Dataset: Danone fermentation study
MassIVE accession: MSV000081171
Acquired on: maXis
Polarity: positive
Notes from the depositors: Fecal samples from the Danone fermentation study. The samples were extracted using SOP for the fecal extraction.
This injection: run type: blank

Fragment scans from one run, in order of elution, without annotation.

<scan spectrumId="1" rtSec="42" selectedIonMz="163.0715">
<ms2>
  <Peak peak_mz="100.981" relInt="0.067"/>
  <Peak peak_mz="105.033" relInt="0.428"/>
  <Peak peak_mz="130.028" relInt="0.089"/>
  <Peak peak_mz="139.983" relInt="0.211"/>
  <Peak peak_mz="144.003" relInt="0.128"/>
  <Peak peak_mz="147.943" relInt="0.064"/>
  <Peak peak_mz="160.076" relInt="0.089"/>
  <Peak peak_mz="163.075" relInt="1.000"/>
</ms2>
</scan>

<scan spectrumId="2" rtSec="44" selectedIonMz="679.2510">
<ms2>
  <Peak peak_mz="105.032" relInt="0.031"/>
  <Peak peak_mz="260.904" relInt="0.036"/>
  <Peak peak_mz="262.872" relInt="0.030"/>
  <Peak peak_mz="337.047" relInt="0.075"/>
  <Peak peak_mz="337.104" relInt="0.646"/>
  <Peak peak_mz="338.111" relInt="0.212"/>
  <Peak peak_mz="339.106" relInt="0.047"/>
  <Peak peak_mz="359.908" relInt="0.037"/>
  <Peak peak_mz="364.101" relInt="0.031"/>
  <Peak peak_mz="364.374" relInt="0.030"/>
  <Peak peak_mz="365.134" relInt="1.000"/>
  <Peak peak_mz="366.138" relInt="0.297"/>
  <Peak peak_mz="405.016" relInt="0.038"/>
  <Peak peak_mz="442.874" relInt="0.033"/>
  <Peak peak_mz="442.972" relInt="0.034"/>
  <Peak peak_mz="446.832" relInt="0.034"/>
  <Peak peak_mz="467.022" relInt="0.036"/>
  <Peak peak_mz="481.925" relInt="0.077"/>
  <Peak peak_mz="503.212" relInt="0.030"/>
  <Peak peak_mz="558.887" relInt="0.028"/>
  <Peak peak_mz="560.236" relInt="0.031"/>
  <Peak peak_mz="580.925" relInt="0.038"/>
  <Peak peak_mz="581.498" relInt="0.033"/>
  <Peak peak_mz="598.956" relInt="0.030"/>
  <Peak peak_mz="601.027" relInt="0.033"/>
  <Peak peak_mz="624.631" relInt="0.037"/>
  <Peak peak_mz="630.739" relInt="0.050"/>
  <Peak peak_mz="634.921" relInt="0.033"/>
</ms2>
</scan>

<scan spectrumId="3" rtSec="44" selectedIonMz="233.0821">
<ms2>
  <Peak peak_mz="105.034" relInt="0.512"/>
  <Peak peak_mz="129.041" relInt="0.317"/>
  <Peak peak_mz="154.986" relInt="0.195"/>
  <Peak peak_mz="163.006" relInt="0.219"/>
  <Peak peak_mz="165.080" relInt="0.281"/>
  <Peak peak_mz="208.010" relInt="0.390"/>
  <Peak peak_mz="209.065" relInt="1.000"/>
  <Peak peak_mz="215.024" relInt="0.549"/>
  <Peak peak_mz="218.076" relInt="0.512"/>
  <Peak peak_mz="221.002" relInt="0.268"/>
  <Peak peak_mz="221.072" relInt="0.342"/>
  <Peak peak_mz="228.980" relInt="0.305"/>
</ms2>
</scan>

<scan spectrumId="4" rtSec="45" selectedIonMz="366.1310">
<ms2>
  <Peak peak_mz="150.983" relInt="0.096"/>
  <Peak peak_mz="151.008" relInt="0.081"/>
  <Peak peak_mz="154.012" relInt="0.136"/>
  <Peak peak_mz="181.979" relInt="0.131"/>
  <Peak peak_mz="204.068" relInt="0.172"/>
  <Peak peak_mz="205.007" relInt="0.126"/>
  <Peak peak_mz="250.205" relInt="0.172"/>
  <Peak peak_mz="251.077" relInt="0.131"/>
  <Peak peak_mz="260.978" relInt="0.157"/>
  <Peak peak_mz="265.090" relInt="0.101"/>
  <Peak peak_mz="267.027" relInt="0.086"/>
  <Peak peak_mz="282.839" relInt="0.172"/>
  <Peak peak_mz="298.944" relInt="0.091"/>
  <Peak peak_mz="308.993" relInt="0.116"/>
  <Peak peak_mz="323.183" relInt="0.207"/>
  <Peak peak_mz="336.866" relInt="0.121"/>
  <Peak peak_mz="339.224" relInt="0.116"/>
  <Peak peak_mz="342.848" relInt="0.081"/>
  <Peak peak_mz="343.163" relInt="0.146"/>
  <Peak peak_mz="366.136" relInt="1.000"/>
</ms2>
</scan>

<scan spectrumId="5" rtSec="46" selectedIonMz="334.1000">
<ms2>
  <Peak peak_mz="77.037" relInt="0.030"/>
  <Peak peak_mz="89.059" relInt="0.024"/>
  <Peak peak_mz="105.031" relInt="0.069"/>
  <Peak peak_mz="106.038" relInt="0.027"/>
  <Peak peak_mz="141.025" relInt="0.030"/>
  <Peak peak_mz="149.061" relInt="1.000"/>
  <Peak peak_mz="150.066" relInt="0.127"/>
  <Peak peak_mz="151.059" relInt="0.049"/>
  <Peak peak_mz="160.984" relInt="0.030"/>
  <Peak peak_mz="194.908" relInt="0.026"/>
  <Peak peak_mz="197.009" relInt="0.050"/>
  <Peak peak_mz="198.026" relInt="0.039"/>
  <Peak peak_mz="200.993" relInt="0.044"/>
  <Peak peak_mz="204.994" relInt="0.046"/>
  <Peak peak_mz="211.939" relInt="0.029"/>
  <Peak peak_mz="233.074" relInt="0.030"/>
  <Peak peak_mz="258.886" relInt="0.024"/>
  <Peak peak_mz="260.908" relInt="0.040"/>
  <Peak peak_mz="276.967" relInt="0.031"/>
  <Peak peak_mz="277.058" relInt="0.053"/>
  <Peak peak_mz="281.140" relInt="0.031"/>
  <Peak peak_mz="286.893" relInt="0.029"/>
  <Peak peak_mz="297.910" relInt="0.026"/>
  <Peak peak_mz="310.878" relInt="0.030"/>
  <Peak peak_mz="313.067" relInt="0.039"/>
  <Peak peak_mz="315.118" relInt="0.037"/>
  <Peak peak_mz="327.055" relInt="0.029"/>
  <Peak peak_mz="334.102" relInt="0.106"/>
</ms2>
</scan>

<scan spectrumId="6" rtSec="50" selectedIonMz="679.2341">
<ms2>
  <Peak peak_mz="98.919" relInt="0.055"/>
  <Peak peak_mz="222.915" relInt="0.044"/>
  <Peak peak_mz="239.001" relInt="0.038"/>
  <Peak peak_mz="285.026" relInt="0.036"/>
  <Peak peak_mz="329.866" relInt="0.063"/>
  <Peak peak_mz="330.843" relInt="0.036"/>
  <Peak peak_mz="332.918" relInt="0.046"/>
  <Peak peak_mz="337.103" relInt="0.680"/>
  <Peak peak_mz="337.166" relInt="0.034"/>
  <Peak peak_mz="337.937" relInt="0.042"/>
  <Peak peak_mz="338.110" relInt="0.135"/>
  <Peak peak_mz="352.973" relInt="0.038"/>
  <Peak peak_mz="365.135" relInt="1.000"/>
  <Peak peak_mz="366.136" relInt="0.434"/>
  <Peak peak_mz="368.144" relInt="0.048"/>
  <Peak peak_mz="398.977" relInt="0.069"/>
  <Peak peak_mz="411.182" relInt="0.048"/>
  <Peak peak_mz="486.185" relInt="0.038"/>
  <Peak peak_mz="488.004" relInt="0.046"/>
  <Peak peak_mz="505.980" relInt="0.036"/>
  <Peak peak_mz="533.359" relInt="0.036"/>
  <Peak peak_mz="541.179" relInt="0.042"/>
  <Peak peak_mz="583.854" relInt="0.040"/>
  <Peak peak_mz="589.505" relInt="0.061"/>
  <Peak peak_mz="594.298" relInt="0.044"/>
  <Peak peak_mz="597.947" relInt="0.038"/>
  <Peak peak_mz="608.424" relInt="0.057"/>
  <Peak peak_mz="612.024" relInt="0.034"/>
</ms2>
</scan>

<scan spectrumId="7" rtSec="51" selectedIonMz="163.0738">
<ms2>
  <Peak peak_mz="105.034" relInt="0.260"/>
  <Peak peak_mz="106.041" relInt="0.106"/>
  <Peak peak_mz="136.983" relInt="0.046"/>
  <Peak peak_mz="139.965" relInt="0.051"/>
  <Peak peak_mz="149.035" relInt="0.090"/>
  <Peak peak_mz="163.075" relInt="1.000"/>
</ms2>
</scan>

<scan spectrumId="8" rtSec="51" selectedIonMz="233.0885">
<ms2>
  <Peak peak_mz="105.030" relInt="0.579"/>
  <Peak peak_mz="147.027" relInt="0.579"/>
  <Peak peak_mz="157.032" relInt="0.303"/>
  <Peak peak_mz="197.007" relInt="0.526"/>
  <Peak peak_mz="203.069" relInt="0.645"/>
  <Peak peak_mz="208.985" relInt="0.316"/>
  <Peak peak_mz="209.060" relInt="0.500"/>
  <Peak peak_mz="215.025" relInt="1.000"/>
</ms2>
</scan>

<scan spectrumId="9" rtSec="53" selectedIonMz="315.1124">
<ms2>
  <Peak peak_mz="105.033" relInt="0.128"/>
  <Peak peak_mz="149.059" relInt="1.000"/>
  <Peak peak_mz="150.062" relInt="0.116"/>
</ms2>
</scan>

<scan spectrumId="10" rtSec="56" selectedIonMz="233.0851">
<ms2>
  <Peak peak_mz="77.038" relInt="0.354"/>
  <Peak peak_mz="105.033" relInt="0.970"/>
  <Peak peak_mz="132.045" relInt="0.446"/>
  <Peak peak_mz="169.952" relInt="0.446"/>
  <Peak peak_mz="178.943" relInt="0.338"/>
  <Peak peak_mz="180.000" relInt="0.262"/>
  <Peak peak_mz="190.957" relInt="0.308"/>
  <Peak peak_mz="193.020" relInt="1.000"/>
  <Peak peak_mz="197.012" relInt="0.477"/>
  <Peak peak_mz="207.051" relInt="0.246"/>
  <Peak peak_mz="209.065" relInt="0.385"/>
  <Peak peak_mz="209.965" relInt="0.338"/>
</ms2>
</scan>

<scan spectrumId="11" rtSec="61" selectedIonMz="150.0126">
<ms2>
  <Peak peak_mz="105.002" relInt="0.174"/>
  <Peak peak_mz="105.033" relInt="1.000"/>
  <Peak peak_mz="122.005" relInt="0.231"/>
  <Peak peak_mz="131.933" relInt="0.231"/>
  <Peak peak_mz="150.013" relInt="0.562"/>
</ms2>
</scan>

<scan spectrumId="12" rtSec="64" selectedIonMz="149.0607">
<ms2>
  <Peak peak_mz="84.963" relInt="0.027"/>
  <Peak peak_mz="104.004" relInt="0.011"/>
  <Peak peak_mz="105.033" relInt="0.157"/>
  <Peak peak_mz="123.082" relInt="0.020"/>
  <Peak peak_mz="132.003" relInt="0.012"/>
  <Peak peak_mz="135.009" relInt="0.015"/>
  <Peak peak_mz="135.105" relInt="0.024"/>
  <Peak peak_mz="149.059" relInt="1.000"/>
</ms2>
</scan>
